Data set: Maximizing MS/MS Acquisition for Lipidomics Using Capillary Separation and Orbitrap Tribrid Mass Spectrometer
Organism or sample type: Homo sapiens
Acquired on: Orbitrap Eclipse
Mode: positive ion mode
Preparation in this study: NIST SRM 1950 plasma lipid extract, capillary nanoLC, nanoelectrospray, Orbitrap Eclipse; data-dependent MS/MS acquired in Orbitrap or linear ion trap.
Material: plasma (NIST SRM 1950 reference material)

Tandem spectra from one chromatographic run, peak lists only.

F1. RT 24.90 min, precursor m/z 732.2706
[184.073,100]
[185.076,14]
[287.277,11]
[286.273,6]

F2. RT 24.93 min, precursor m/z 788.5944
[184.073,100]
[186.078,41]
[185.077,38]
[187.081,9]
[86.096,7]

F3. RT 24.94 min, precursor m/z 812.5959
[184.073,100]
[185.077,15]
[186.078,13]
[86.096,6]

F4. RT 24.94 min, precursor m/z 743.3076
[184.073,100]
[185.077,11]
[602.514,6]

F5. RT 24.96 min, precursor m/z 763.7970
[184.073,100]
[186.078,54]
[185.077,36]
[187.080,14]
[622.491,10]
[164.008,6]
[86.096,6]
[188.082,6]
[120.966,5]

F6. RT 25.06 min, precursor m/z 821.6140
[184.073,100]
[185.077,27]
[186.078,16]
[86.096,7]

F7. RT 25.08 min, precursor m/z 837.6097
[184.073,100]
[185.077,30]
[186.078,19]
[86.096,6]
[124.999,4]

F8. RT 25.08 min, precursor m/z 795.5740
[184.073,100]
[185.077,29]
[186.078,18]
[86.096,6]

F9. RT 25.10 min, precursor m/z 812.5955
[184.073,100]
[631.509,32]
[755.503,31]
[185.077,26]
[186.078,22]
[146.982,20]
[86.096,16]
[609.524,7]
[187.082,5]

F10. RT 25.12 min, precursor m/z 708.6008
[184.073,100]
[185.077,41]
[186.078,34]
[86.096,4]
[187.081,4]

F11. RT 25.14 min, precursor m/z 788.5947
[184.073,100]
[186.078,43]
[185.077,42]
[187.081,9]
[86.096,7]

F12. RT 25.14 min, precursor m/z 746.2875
[287.278,100]
[286.274,60]
[184.073,15]
[146.982,7]
[623.500,4]

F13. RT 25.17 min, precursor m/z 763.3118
[287.277,100]
[286.274,62]
[747.290,15]
[184.073,14]
[623.503,5]

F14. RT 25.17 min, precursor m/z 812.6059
[184.073,100]
[185.077,28]
[186.078,19]
[86.096,6]

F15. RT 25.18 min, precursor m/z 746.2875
[287.277,100]
[288.280,96]
[184.073,34]
[286.274,29]
[146.982,10]
[185.076,9]
[624.503,6]
[186.078,4]

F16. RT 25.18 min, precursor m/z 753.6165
[184.074,100]
[185.077,26]
[186.078,11]

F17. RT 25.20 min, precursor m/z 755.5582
[184.073,100]
[186.078,40]
[185.077,38]
[187.081,9]
[86.096,5]

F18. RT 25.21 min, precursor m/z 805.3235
[184.073,100]
[146.982,39]
[623.499,36]
[86.096,18]
[601.517,10]
[747.490,7]

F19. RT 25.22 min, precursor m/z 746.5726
[184.073,100]
[287.277,89]
[288.280,84]
[146.982,39]
[286.274,28]
[185.076,27]
[624.502,26]
[186.078,12]
[602.519,8]

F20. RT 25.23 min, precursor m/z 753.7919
[184.074,100]
[86.097,67]
[125.000,19]

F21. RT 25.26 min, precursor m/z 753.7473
[86.097,100]
[184.074,100]
[125.000,25]
[71.073,6]
[104.107,4]

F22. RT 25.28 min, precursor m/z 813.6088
[184.073,100]
[185.076,35]
[186.078,25]
[86.096,7]

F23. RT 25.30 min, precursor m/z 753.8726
[184.074,100]
[86.097,40]
[125.000,12]

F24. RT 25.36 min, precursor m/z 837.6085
[184.073,100]
[185.076,24]
[186.078,14]
[86.097,7]
[511.389,5]
[537.032,4]

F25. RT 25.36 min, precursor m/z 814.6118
[184.073,100]
[185.077,42]
[186.078,40]
[146.982,31]
[86.096,17]
[755.504,16]
[631.511,14]
[187.080,7]

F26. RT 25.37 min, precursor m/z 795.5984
[184.073,100]
[185.077,28]
[186.078,19]
[86.096,7]
[146.982,6]

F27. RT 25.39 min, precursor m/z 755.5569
[184.074,100]
[185.077,28]
[186.078,22]
[86.096,4]

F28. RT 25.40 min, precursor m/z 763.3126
[286.274,100]
[184.073,18]
[186.077,11]
[746.294,6]
[185.076,6]

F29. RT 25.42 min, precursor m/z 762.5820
[184.073,100]
[186.078,46]
[185.077,45]
[187.081,9]
[86.096,5]

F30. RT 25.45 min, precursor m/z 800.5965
[184.073,100]
[185.077,20]
[186.078,18]
[86.096,7]

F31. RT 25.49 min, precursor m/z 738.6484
[184.073,100]
[185.077,25]
[599.507,10]
[313.274,9]
[186.078,8]
[86.096,5]

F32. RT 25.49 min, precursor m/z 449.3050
[449.306,100]
[393.245,60]
[337.180,16]
[86.958,6]
[141.901,6]
[246.026,6]
[293.135,6]
[216.896,5]

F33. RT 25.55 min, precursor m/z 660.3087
[315.308,100]
[314.305,40]
[605.374,13]

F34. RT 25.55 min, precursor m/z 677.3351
[661.312,100]
[315.308,38]
[184.072,24]
[314.305,14]
[385.774,4]

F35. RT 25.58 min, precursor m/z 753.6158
[184.073,100]
[185.077,26]
[186.078,11]

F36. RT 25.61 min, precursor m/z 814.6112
[184.073,100]
[185.076,33]
[186.078,33]
[146.982,12]
[86.096,10]
[187.081,8]
[755.504,5]
[631.511,5]

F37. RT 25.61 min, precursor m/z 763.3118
[286.274,100]
[184.073,49]
[186.077,26]
[185.077,11]
[187.081,7]
[746.289,7]
[162.955,7]
[76.921,5]

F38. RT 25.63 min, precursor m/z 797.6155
[184.073,100]
[185.077,25]
[186.078,13]
[86.096,5]

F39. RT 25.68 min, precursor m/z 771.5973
[184.073,100]
[185.077,36]
[186.078,27]
[86.096,5]

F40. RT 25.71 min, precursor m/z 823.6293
[184.073,100]
[185.076,22]
[186.078,9]
[86.096,6]

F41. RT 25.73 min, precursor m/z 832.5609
[184.073,100]
[146.981,22]
[649.519,21]
[86.096,14]
[773.505,9]
[162.955,4]

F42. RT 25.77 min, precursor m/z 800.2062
[184.073,100]
[185.077,24]
[186.078,8]
[385.275,6]
[86.096,5]

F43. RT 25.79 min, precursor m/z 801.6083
[184.073,100]
[185.077,22]
[186.078,14]
[86.096,5]
[386.281,4]

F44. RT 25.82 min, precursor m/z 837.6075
[184.073,100]
[185.077,27]
[186.078,16]
[86.096,5]

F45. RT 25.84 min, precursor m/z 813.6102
[184.073,100]
[185.077,33]
[186.078,23]
[86.096,5]

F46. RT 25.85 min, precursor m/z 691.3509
[314.305,100]
[674.324,12]
[184.073,10]

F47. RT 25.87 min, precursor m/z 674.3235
[315.308,100]
[314.305,41]
[184.073,38]

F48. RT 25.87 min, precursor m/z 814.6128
[184.073,100]
[186.078,39]
[185.077,37]
[187.081,9]
[86.096,7]

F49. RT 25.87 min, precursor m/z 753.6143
[184.073,100]
[185.076,25]
[186.078,11]

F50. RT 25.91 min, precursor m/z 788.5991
[184.073,100]
[185.077,34]
[186.078,32]
[187.081,7]
[86.096,7]
[146.982,4]

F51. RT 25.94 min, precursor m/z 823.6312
[184.073,100]
[185.076,24]
[186.078,12]
[86.096,5]

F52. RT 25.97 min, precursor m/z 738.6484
[184.073,100]
[185.076,24]
[186.078,10]
[599.507,10]
[313.274,10]
[86.096,5]

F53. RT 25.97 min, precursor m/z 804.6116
[184.073,100]
[621.484,45]
[146.982,24]
[86.096,15]
[745.477,10]
[599.501,5]

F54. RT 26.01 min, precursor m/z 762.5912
[184.073,100]
[185.077,27]
[186.078,16]
[385.275,12]
[86.096,4]

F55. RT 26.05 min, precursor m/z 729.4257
[184.073,100]
[428.253,16]
[427.251,12]
[185.077,6]

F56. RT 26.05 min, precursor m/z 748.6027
[184.073,100]
[185.076,38]
[186.078,35]
[385.275,10]
[187.081,9]

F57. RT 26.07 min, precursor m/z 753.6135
[184.073,100]
[185.077,25]
[186.078,11]

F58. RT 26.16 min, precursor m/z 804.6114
[184.073,100]
[621.485,30]
[146.982,15]
[86.096,11]
[745.478,6]

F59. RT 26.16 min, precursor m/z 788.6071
[184.073,100]
[185.077,23]
[186.078,11]
[86.096,4]

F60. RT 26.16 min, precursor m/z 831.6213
[184.073,100]
[185.077,28]
[186.078,18]
[648.508,16]
[146.981,11]
[86.096,10]

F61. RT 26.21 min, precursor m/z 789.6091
[184.073,100]
[185.076,33]
[186.078,22]
[86.096,6]

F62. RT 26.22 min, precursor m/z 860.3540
[87.044,100]
[184.073,39]
[88.047,12]
[548.057,6]
[547.055,6]

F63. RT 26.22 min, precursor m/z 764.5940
[184.073,100]
[186.078,48]
[185.076,46]
[187.081,11]
[86.096,6]
